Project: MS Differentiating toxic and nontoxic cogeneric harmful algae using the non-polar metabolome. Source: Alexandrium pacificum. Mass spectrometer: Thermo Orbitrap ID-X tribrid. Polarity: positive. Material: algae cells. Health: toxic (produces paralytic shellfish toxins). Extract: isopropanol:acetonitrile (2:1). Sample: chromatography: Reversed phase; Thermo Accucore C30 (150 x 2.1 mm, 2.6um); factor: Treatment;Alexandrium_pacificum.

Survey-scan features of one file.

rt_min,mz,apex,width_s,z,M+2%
3.02,746.536,2.0e6,11,1,14
3.02,774.567,1.4e6,4,1,17
3.02,1007.570,7.1e5,6,1,25
3.02,829.584,7.1e5,3,1,-
3.02,633.452,6.8e5,3,1,-
3.02,640.536,6.7e5,3,1,-
3.02,1007.860,4.9e5,3,1,-
3.03,690.531,1.6e6,10,1,-
3.03,770.614,6.4e5,4,1,-
3.03,508.556,6.1e5,4,-,-
3.03,621.472,5.5e5,3,-,-
3.03,714.531,4.9e5,7,1,-
3.04,828.599,1.6e6,3,1,-
3.04,736.572,5.7e5,5,1,-
3.05,802.583,1.6e6,4,1,-
3.05,744.520,1.3e6,4,1,-
3.05,772.551,1.1e6,4,1,14
3.05,749.475,7.4e5,4,1,20
3.05,639.483,7.3e5,4,1,-
3.05,756.493,6.2e5,4,-,-
3.05,596.510,5.5e5,3,1,-
3.05,610.525,4.9e5,4,1,-
3.06,978.615,2.3e6,4,1,15
3.06,899.584,8.3e5,7,1,26
3.06,909.679,6.3e5,4,1,-
3.06,983.570,5.8e5,2,1,-
3.07,621.472,6.0e5,4,1,-
3.08,742.583,9.6e5,3,1,-
3.08,413.266,7.7e5,4,-,-
3.08,589.446,6.0e5,6,-,-
3.09,338.342,2.1e6,4,1,-
3.09,675.676,1.5e6,4,1,-
3.09,793.486,1.1e6,4,1,-
3.09,651.460,1.0e6,5,-,-
3.09,758.557,1.0e6,4,1,-
3.09,1066.652,9.8e5,3,1,-
3.09,868.570,8.9e5,3,1,-
3.09,737.472,7.5e5,3,1,34
3.09,419.316,7.1e5,6,1,-
3.09,752.604,6.0e5,7,1,-
3.09,441.298,5.2e5,3,-,-
3.09,687.481,4.9e5,4,1,-
3.09,766.619,4.9e5,6,1,-
3.10,708.562,3.8e6,4,1,20
3.10,682.525,1.3e6,4,1,-
3.10,667.455,1.2e6,8,1,-
3.10,784.513,1.1e6,4,1,-
3.10,646.504,1.0e6,9,1,-
3.10,751.491,8.7e5,7,-,-
3.10,663.503,8.4e5,10,-,-
3.10,674.535,6.8e5,6,1,-
3.10,822.609,6.4e5,3,-,-
3.10,360.324,4.6e5,4,-,-
3.11,724.534,2.1e6,3,1,11
3.11,713.518,8.8e5,4,1,-
3.11,649.444,6.5e5,4,1,-
3.11,627.462,6.2e5,4,1,-
3.12,1611.059,1.5e6,3,1,53
3.12,1616.015,8.3e5,3,1,85
3.12,764.546,6.1e5,4,1,-
3.12,672.520,5.3e5,6,1,-
3.13,662.499,2.1e6,10,-,-
3.13,740.546,1.9e6,4,1,-
3.13,635.467,1.2e6,3,1,-
3.13,1439.022,1.2e6,3,1,40
3.13,622.423,1.0e6,3,1,32
3.13,841.578,7.8e5,7,-,-
3.13,720.520,7.1e5,5,1,-
3.13,752.494,6.9e5,6,-,-
3.13,692.489,6.7e5,4,1,-
3.13,644.489,6.7e5,4,-,-
3.13,840.543,6.6e5,4,1,-
3.13,622.525,6.3e5,3,-,-
3.13,642.473,6.0e5,11,-,-
3.13,652.463,5.7e5,5,-,-
3.13,808.573,5.3e5,4,1,-
3.13,884.625,5.2e5,3,1,-
3.13,333.242,5.0e5,3,-,-
3.13,603.460,4.7e5,6,-,-
3.14,670.468,2.8e6,3,1,12
3.14,698.499,1.3e6,4,1,-
3.14,754.562,8.9e5,3,1,-
3.14,877.659,5.6e5,6,-,-
3.14,860.625,4.8e5,9,-,-
3.14,636.483,4.6e5,8,-,-
3.14,826.547,9.2e5,3,1,-
3.14,958.571,5.1e5,3,1,-
3.14,664.515,4.9e5,9,-,-
3.15,610.447,2.5e6,4,1,11
3.15,582.546,6.8e5,9,-,-
3.15,760.513,6.5e5,4,1,-
3.15,798.588,5.0e5,6,1,-
3.16,686.557,2.8e6,3,1,9
3.16,832.593,2.0e6,5,1,15
3.16,605.420,1.8e6,3,1,-
3.16,730.583,1.0e6,4,1,-
3.16,587.410,1.0e6,4,1,-
3.16,714.531,6.4e5,8,1,-
3.16,566.499,6.3e5,4,1,-
3.17,722.557,2.1e6,4,1,12
3.17,876.656,1.0e6,5,-,-
3.17,598.447,8.1e5,4,1,-
3.17,649.458,8.1e5,4,1,-
3.17,616.515,8.0e5,3,1,-
3.17,383.400,7.6e5,3,1,-
3.17,810.540,7.4e5,3,1,-
3.17,1231.815,7.0e5,3,1,37
3.17,845.633,5.6e5,7,-,-
3.17,1386.921,5.2e5,3,1,47
3.17,610.577,5.1e5,7,1,-
3.18,888.635,2.9e6,3,1,20
3.18,870.588,1.5e6,6,1,-
3.18,787.464,1.3e6,4,1,-
3.18,478.389,9.9e5,5,1,-
3.18,331.227,6.9e5,4,1,-
3.18,843.502,6.8e5,4,1,-
3.18,906.538,6.4e5,4,1,-
3.18,620.489,5.2e5,7,1,-
3.19,664.536,2.4e6,3,1,31
3.19,930.645,6.3e5,7,1,21
3.19,652.515,6.1e5,4,-,-
3.19,670.504,4.9e5,10,1,-
3.20,818.578,1.5e6,3,1,-
3.20,638.499,7.6e5,4,1,-
3.20,797.555,6.5e5,3,1,95
3.20,622.504,5.8e5,5,1,-
3.20,954.615,5.0e5,4,-,-
3.20,611.467,4.7e5,4,1,-
3.21,814.583,1.5e6,5,1,-
3.21,816.599,1.1e6,3,-,-
3.22,812.604,8.0e5,6,1,-
3.22,738.515,4.7e5,4,1,-
3.23,1021.592,1.5e6,4,1,16
3.24,728.567,1.7e6,4,1,-
3.24,770.557,6.1e5,8,-,-
3.24,733.573,4.7e5,4,1,-
3.25,1744.200,1.8e6,2,1,76
3.25,838.619,7.1e5,3,1,-
3.25,856.558,6.1e5,3,1,-
3.25,962.573,5.3e5,3,1,-
3.25,788.604,1.4e6,4,1,-
3.25,904.599,1.0e6,3,1,-
3.25,784.557,6.0e5,4,1,-
3.25,578.499,5.6e5,3,-,-
3.26,437.362,4.6e5,3,-,-
3.27,674.520,1.7e6,4,1,-
3.27,810.528,1.1e6,4,1,-
3.27,858.540,6.0e5,3,1,-
3.27,1525.037,5.4e5,3,1,-
3.27,1644.167,5.1e5,3,-,-
3.27,814.618,4.9e5,6,-,-
3.28,1645.172,9.8e5,2,1,-
3.29,368.389,3.5e6,4,1,-
3.29,1544.137,9.4e5,3,1,54
3.29,173.448,6.9e5,6,-,-
3.30,612.462,1.7e6,4,1,-
3.30,620.510,1.7e6,4,1,-
3.30,868.672,1.1e6,3,1,-
3.30,653.441,1.1e6,3,1,-
3.30,746.557,8.1e5,4,1,-
3.30,710.497,6.3e5,3,-,-
3.31,1425.006,2.5e6,3,1,52
3.31,589.425,1.3e6,3,1,-
3.31,1400.982,9.4e5,3,1,59
3.31,808.524,6.4e5,3,-,-
3.31,654.500,6.1e5,4,-,-
3.31,716.546,5.7e5,6,1,-
3.31,868.594,4.8e5,3,-,-
3.32,754.562,2.1e6,4,1,13
3.32,607.436,2.1e6,4,1,-
3.32,845.517,1.9e6,4,1,-
3.32,465.514,1.2e6,6,1,-
3.32,333.242,7.9e5,4,-,-
3.32,737.516,6.6e5,2,-,-
3.33,716.567,2.3e6,4,1,-
3.33,1235.846,1.1e6,3,1,42
3.33,636.462,6.5e5,4,1,-
3.33,651.473,5.1e5,3,1,42
3.33,574.447,4.6e5,4,-,-
3.34,436.342,1.0e6,4,-,-
3.34,740.531,7.9e5,4,1,-
3.34,645.392,7.3e5,4,1,-
3.34,600.462,6.3e5,4,-,-
3.34,804.599,6.0e5,3,-,-
3.34,823.568,4.7e5,4,1,-
3.35,602.499,3.5e6,3,1,8
3.35,736.513,2.7e6,3,-,-
3.35,640.515,1.6e6,5,1,-
3.35,762.531,9.6e5,4,1,-
3.35,831.618,6.7e5,17,-,-
3.36,492.405,3.4e6,4,1,5
3.36,447.347,3.1e6,11,1,6
3.36,534.452,2.0e6,4,1,-
3.36,816.562,1.7e6,4,1,-
3.36,668.546,1.2e6,3,1,8
3.36,645.470,1.0e6,4,1,-
3.36,821.517,6.6e5,3,1,19
3.36,536.588,5.1e5,4,1,-
3.37,903.667,3.0e6,3,1,19
3.37,824.646,1.6e6,4,1,14
